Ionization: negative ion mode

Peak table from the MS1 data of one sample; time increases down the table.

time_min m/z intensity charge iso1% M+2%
12.65 143.865 9.1e0 - - -
12.65 118.895 5.1e0 - - -
12.66 136.871 2.7e1 - - -
12.66 127.870 1.7e1 - - -
12.66 183.018 1.1e1 - - -
12.66 137.868 5.5e0 - - -
12.67 102.946 1.6e1 - - -
12.67 126.881 7.1e0 - - -
12.68 114.933 1.2e1 - - -
12.69 103.917 8.1e0 - - -
12.70 197.809 5.2e1 - - -
12.71 135.894 7.1e0 - - -
12.71 101.932 6.0e0 - - -
12.72 182.860 9.1e0 - - -
12.73 180.858 1.4e1 - - -
12.74 163.865 9.7e0 - - -
12.75 206.973 1.0e1 - - -
12.75 118.928 7.1e0 - - -
12.76 118.994 9.3e0 - - -
12.76 187.855 5.1e0 - - -
12.77 195.814 4.3e1 - - -
12.77 162.838 3.9e1 - - -
12.77 299.262 1.6e1 - - -
12.77 159.866 1.0e1 - - -
12.77 208.824 7.7e0 - - -
12.78 127.871 1.8e1 - - -
12.78 155.864 6.1e0 - - -
12.79 125.878 2.0e1 - - -
12.80 186.857 5.1e0 - - -
12.82 135.900 8.1e0 - - -
12.82 151.886 5.1e0 - - -
12.82 479.300 4.1e0 - - -
12.83 125.922 9.1e0 - - -
12.83 144.906 6.1e0 - - -
12.84 195.811 4.7e1 - - -
12.84 125.873 2.2e1 - - -
12.84 102.910 7.1e0 - - -
12.84 158.938 5.1e0 - - -
12.85 199.804 3.1e1 - - -
12.86 174.831 3.9e1 - - -
12.87 339.196 5.1e0 - - -
12.88 311.167 2.8e1 - - -
12.89 199.809 3.1e1 - - -
12.89 164.833 1.5e1 - - -
12.89 208.823 1.0e1 - - -
12.90 103.924 7.0e0 - - -
12.90 207.831 5.1e0 - - -
12.90 117.923 1.6e1 - - -
12.91 197.804 5.1e1 - - -
12.92 167.856 4.1e0 - - -
12.93 318.715 1.3e1 - - -
12.93 112.987 1.0e1 - - -
12.93 325.180 9.9e0 - - -
12.93 135.891 7.3e0 - - -
12.94 183.858 5.1e0 - - -
12.95 311.171 2.0e1 - - -
12.95 165.850 5.1e0 - - -
12.96 405.266 2.1e1 - - -
12.96 158.855 4.1e0 - - -
12.97 118.927 1.3e1 - - -
12.97 199.853 1.3e1 - - -
12.97 102.948 1.2e1 - - -
12.97 309.176 1.1e1 - - -
12.98 171.837 1.0e1 - - -
12.98 162.980 5.4e0 - - -
13.00 100.932 3.9e1 - - -
13.00 486.286 2.9e1 - - -
13.00 183.015 1.5e1 - - -
13.00 200.853 4.1e0 - - -
13.01 328.745 5.1e0 - - -
13.01 169.895 5.1e0 - - -
13.02 141.872 1.1e1 - - -
13.02 339.202 6.6e0 - - -
13.02 110.946 4.5e0 - - -
13.03 171.829 6.1e0 - - -
13.04 127.866 1.0e1 - - -
13.05 136.879 4.0e1 - - -
13.05 112.983 1.0e1 - - -
13.06 299.260 3.2e1 - - -
13.06 101.919 6.5e0 - - -
13.06 295.736 5.1e0 - - -
13.06 132.869 3.0e0 - - -
13.06 174.828 4.8e1 - - -
13.06 118.898 7.6e0 - - -
13.07 137.006 3.0e1 - - -
13.07 311.166 2.1e1 - - -
13.07 277.137 5.1e0 - - -
13.08 140.868 8.8e0 - - -
13.08 465.342 8.0e0 - - -
13.08 312.720 7.1e0 - - -
13.09 114.931 1.1e1 - - -
13.09 225.802 3.0e0 - - -
13.10 486.280 3.1e1 - - -
13.10 171.834 8.1e0 - - -
13.11 405.262 2.0e1 - - -
13.11 102.954 7.4e0 - - -
13.11 206.822 5.1e0 - - -
13.12 140.863 1.2e1 - - -
13.12 143.866 6.1e0 - - -
13.12 518.968 1.0e1 - - -
13.13 162.838 3.1e1 - - -
13.13 141.864 5.1e0 - - -
13.14 178.863 1.6e1 - - -
13.14 182.863 9.3e0 - - -
13.15 312.747 6.1e0 - - -
13.16 325.185 1.4e1 - - -
13.16 309.175 1.2e1 - - -
13.16 326.759 9.1e0 - - -
13.16 122.891 5.1e0 - - -
13.16 174.874 4.1e0 - - -
13.17 118.931 9.1e0 - - -
13.17 155.870 4.5e0 - - -
13.17 518.956 1.1e1 - - -
13.17 153.877 1.0e1 - - -
13.18 134.896 3.2e1 - - -
13.20 143.861 6.6e0 - - -
13.21 171.842 1.0e1 - - -
13.21 320.725 5.1e0 - - -
13.21 887.696 3.0e0 - - -
13.22 112.987 1.0e1 - - -
13.22 210.821 7.1e0 - - -
13.23 176.829 1.7e1 - - -
13.23 102.949 1.5e1 - - -
13.23 125.870 1.2e1 - - -
13.23 293.179 1.1e1 - - -
13.23 163.866 1.1e1 - - -
13.23 100.931 3.8e1 - - -
13.23 137.010 1.9e1 - - -
13.23 309.177 1.4e1 - - -
13.24 206.821 7.1e0 - - -
13.24 110.942 4.1e0 - - -
13.25 199.851 1.3e1 - - -
13.25 698.498 5.1e0 - - -
13.26 316.734 1.5e1 - - -
13.28 324.742 6.1e0 - - -
13.28 165.866 4.2e0 - - -
13.28 339.201 3.4e0 - - -
13.28 102.948 1.4e1 - - -
13.29 117.927 2.9e1 - - -
13.29 103.911 4.1e0 - - -
13.31 637.135 7.1e0 - - -
13.32 263.166 5.2e1 - - -
13.32 199.808 1.7e1 - - -
13.33 174.831 4.1e1 - - -
13.33 138.871 2.3e1 - - -
13.33 161.869 1.4e1 - - -
13.33 146.944 5.1e0 - - -
13.33 188.900 4.2e0 - - -
13.34 293.177 1.2e1 - - -
13.34 318.720 1.1e1 - - -
13.34 183.854 4.1e0 - - -
13.34 140.870 9.1e0 - - -
13.35 195.810 3.6e1 - - -
13.35 135.892 7.5e0 - - -
13.36 137.007 2.6e1 - - -
13.36 180.863 2.0e1 - - -
13.36 218.813 8.1e0 - - -
13.36 125.925 7.1e0 - - -
13.37 113.921 6.1e0 - - -
13.37 148.910 4.1e0 - - -
13.38 713.182 8.1e0 - - -
13.38 162.983 7.1e0 - - -
13.38 496.733 5.1e0 - - -
13.39 136.897 1.7e1 - - -
13.39 206.971 6.1e0 - - -
13.40 134.985 5.1e0 - - -
13.41 178.861 1.6e1 - - -
13.41 114.934 1.4e1 - - -
13.42 136.871 2.8e1 - - -
13.43 954.442 3.0e0 - - -
13.44 102.934 1.3e1 - - -
13.44 818.510 3.0e0 - - -
13.45 134.895 3.1e1 - - -
13.45 210.822 1.1e1 - - -
13.45 110.897 4.1e0 - - -
13.46 293.169 1.2e1 - - -
13.47 171.828 1.0e1 - - -
13.47 181.867 9.1e0 - - -
13.47 683.489 7.3e0 - - -
13.48 324.750 7.7e0 - - -
13.48 299.259 6.1e0 - - -
13.48 142.940 5.1e0 - - -
13.49 263.164 3.3e1 - - -
13.49 184.861 1.0e1 - - -
13.49 173.832 8.4e0 - - -
13.50 176.825 1.7e1 - - -
13.50 182.858 1.4e1 - - -
13.50 293.178 1.4e1 - - -
13.50 451.313 1.2e1 - - -
13.50 501.116 3.0e0 - - -
13.51 178.863 2.0e1 - - -
13.51 161.866 1.3e1 - - -
13.52 135.894 6.1e0 - - -
13.53 160.844 2.2e1 - - -
13.53 318.735 1.3e1 - - -
13.53 592.234 1.1e1 - - -
13.53 101.937 7.1e0 - - -
13.54 405.267 2.7e1 - - -
13.54 136.896 1.7e1 - - -
13.54 180.858 1.7e1 - - -
13.54 201.854 6.1e0 - - -
13.55 210.816 9.1e0 - - -
13.56 486.288 2.5e1 - - -
13.56 137.008 2.3e1 - - -
13.56 197.813 3.1e1 - - -
13.56 321.217 8.1e0 - - -
13.57 125.873 8.1e0 - - -
13.58 195.807 2.7e1 - - -
13.58 816.436 3.1e0 - - -
13.59 125.926 6.1e0 - - -
13.60 138.872 2.6e1 - - -
13.60 118.905 6.6e0 - - -
13.61 159.872 1.1e1 - - -
13.61 485.285 5.2e1 - - -
13.61 136.872 3.9e1 - - -
13.61 164.837 1.1e1 - - -
13.63 316.724 1.5e1 - - -
13.64 100.929 4.8e1 - - -
13.64 311.166 9.5e0 - - -
13.64 183.011 8.1e0 - - -
13.64 887.692 5.1e0 - - -
13.65 117.926 2.5e1 - - -
13.65 112.987 1.2e1 - - -
13.65 183.855 7.7e0 - - -
13.66 164.835 1.5e1 - - -
13.67 713.164 9.1e0 - - -
13.67 344.868 6.1e0 - - -
13.67 336.789 3.0e0 - - -
13.67 197.808 3.5e1 - - -
13.67 125.933 9.1e0 - - -
13.67 135.895 6.1e0 - - -
13.67 714.198 6.1e0 - - -
13.68 325.182 1.9e1 - - -
13.70 180.861 1.6e1 - - -
13.70 465.332 7.6e0 - - -
13.71 138.870 2.3e1 - - -
13.71 101.936 1.2e1 - - -
13.72 264.167 9.1e0 - - -
13.72 113.927 7.5e0 - - -
13.72 162.836 2.9e1 - - -
13.72 112.984 1.2e1 - - -
13.72 637.133 4.1e0 - - -
13.73 199.846 2.1e1 - - -
13.73 326.766 6.5e0 - - -
13.73 323.754 5.1e0 - - -
13.76 114.935 1.3e1 - - -
13.76 102.933 1.3e1 - - -
13.76 492.118 5.1e0 - - -
13.77 104.927 4.1e0 - - -
13.78 197.809 2.7e1 - - -
13.78 127.871 7.4e0 - - -
13.78 206.827 6.1e0 - - -
13.78 146.936 5.1e0 - - -
13.78 956.410 3.0e0 - - -
13.78 163.864 9.1e0 - - -
13.78 349.230 7.1e0 - - -
13.78 497.336 5.1e0 - - -
13.79 137.009 2.5e1 - - -
13.79 120.900 1.1e1 - - -
13.79 326.759 9.4e0 - - -
13.80 293.175 1.9e1 - - -
13.80 200.853 1.5e1 - - -
13.80 118.930 8.1e0 - - -
13.81 199.852 2.0e1 - - -
13.81 164.841 9.8e0 - - -
13.81 112.979 8.1e0 - - -
13.81 146.932 5.1e0 - - -
13.82 485.274 4.4e1 - - -
13.82 208.822 1.0e1 - - -
13.82 101.929 1.0e1 - - -
13.82 140.866 8.0e0 - - -
13.83 199.803 2.0e1 - - -
13.83 182.854 1.3e1 - - -
13.83 113.926 8.1e0 - - -
13.83 429.807 6.1e0 - - -
13.83 147.901 5.1e0 - - -
13.83 479.353 4.1e0 - - -
13.83 117.927 3.2e1 - - -
13.84 887.683 9.0e0 - - -
13.85 171.837 1.0e1 - - -
13.85 308.705 7.1e0 - - -
13.85 762.551 6.1e0 - - -
13.86 112.990 9.7e0 - - -
13.86 127.869 9.1e0 - - -
13.88 125.925 1.2e1 - - -
13.89 162.843 1.9e1 - - -
13.89 178.863 1.7e1 - - -
13.89 159.869 1.1e1 - - -
13.91 324.758 2.0e1 - - -
13.91 901.656 1.2e1 - - -
13.92 293.179 2.3e1 - - -
13.92 128.927 8.6e0 - - -
13.93 162.838 2.7e1 - - -
13.93 180.861 1.6e1 - - -
13.94 182.856 1.3e1 - - -
13.96 114.931 9.7e0 - - -
13.98 182.861 1.1e1 - - -
13.98 153.870 4.1e0 - - -
13.99 110.946 8.1e0 - - -
14.00 138.868 2.2e1 - - -
14.00 180.865 1.7e1 - - -
14.00 171.843 8.5e0 - - -
14.01 698.517 9.1e0 - - -
14.02 713.179 1.7e1 - - -
14.02 101.930 1.2e1 - - -
14.03 134.894 3.8e1 - - -
14.03 136.874 3.8e1 - - -
14.03 137.007 2.3e1 - - -
14.03 160.844 2.2e1 - - -
14.04 481.319 1.4e1 - - -
14.05 173.835 7.1e0 - - -
14.05 197.855 7.1e0 - - -
14.06 104.915 7.8e0 - - -
14.08 216.847 1.1e1 - - -
14.08 118.901 1.1e1 - - -
14.08 171.833 9.1e0 - - -
14.08 902.649 9.1e0 - - -
14.08 114.930 9.1e0 - - -
14.11 178.868 1.5e1 - - -
14.11 184.861 1.1e1 - - -
14.11 265.149 8.1e0 - - -
14.13 136.878 3.9e1 - - -
14.13 101.930 9.7e0 - - -
14.14 174.829 4.7e1 - - -
14.14 263.168 2.6e1 - - -
14.14 160.843 1.8e1 - - -
14.15 161.865 1.1e1 - - -
14.16 465.334 1.5e1 - - -
14.16 200.861 1.4e1 - - -
14.16 314.728 1.7e1 - - -
14.16 118.923 1.5e1 - - -
14.16 120.899 6.1e0 - - -
14.17 138.874 2.7e1 - - -
14.17 206.825 9.1e0 - - -
14.19 117.923 2.8e1 - - -
14.19 138.868 2.2e1 - - -
14.19 176.825 1.4e1 - - -
14.20 887.697 1.6e1 - - -
14.22 174.826 4.8e1 - - -
14.22 263.161 2.6e1 - - -
14.22 713.177 1.8e1 - - -
14.23 114.934 1.4e1 - - -
14.24 677.530 5.5e0 - - -
14.25 486.289 1.6e1 - - -
14.25 697.496 1.3e1 - - -
14.25 397.264 7.9e0 - - -
14.25 113.926 7.1e0 - - -
14.26 174.831 3.9e1 - - -
14.26 159.869 1.4e1 - - -
14.26 607.265 9.4e0 - - -
14.27 314.733 1.7e1 - - -
14.27 140.865 1.2e1 - - -
14.27 698.481 8.8e0 - - -
14.28 112.986 1.2e1 - - -
14.29 406.268 2.3e1 - - -
14.29 316.731 1.9e1 - - -
14.30 324.754 8.5e0 - - -
14.31 137.012 1.9e1 - - -
14.31 114.940 1.3e1 - - -
14.31 492.103 1.0e1 - - -
14.32 137.007 2.3e1 - - -
14.33 180.861 2.8e1 - - -
14.34 316.726 1.5e1 - - -
14.34 144.925 8.1e0 - - -
14.34 128.929 7.1e0 - - -
14.34 183.858 6.1e0 - - -
14.35 118.899 1.4e1 - - -
14.35 135.897 8.1e0 - - -
14.35 778.442 4.5e0 - - -
14.36 136.874 3.5e1 - - -
14.36 200.861 1.8e1 - - -
14.36 216.811 9.1e0 - - -
14.36 453.346 6.1e0 - - -
14.37 208.827 1.7e1 - - -
14.37 607.265 1.6e1 - - -
14.37 494.113 1.0e1 - - -
14.38 926.217 8.1e0 - - -
14.38 144.903 5.1e0 - - -
14.38 138.870 2.8e1 - - -
14.38 293.185 1.9e1 - - -
14.39 308.745 9.1e0 - - -
14.40 134.889 5.4e1 - - -
14.42 451.325 2.2e1 - - -
14.42 159.868 1.3e1 - - -
14.43 174.833 4.7e1 - - -
14.43 684.501 1.1e1 - - -
14.43 183.015 7.1e0 - - -
14.43 160.841 2.0e1 - - -
14.43 326.187 9.4e0 - - -
14.43 218.824 8.1e0 - - -
14.44 406.267 2.4e1 - - -
14.44 102.932 1.5e1 - - -
14.45 117.928 3.3e1 - - -
14.45 411.255 1.3e1 - - -
14.47 176.828 1.4e1 - - -
14.48 123.907 6.1e0 - - -
14.49 407.248 5.1e0 - - -
14.49 485.278 3.7e1 - - -
14.49 486.295 1.5e1 - - -
14.49 199.806 1.4e1 - - -
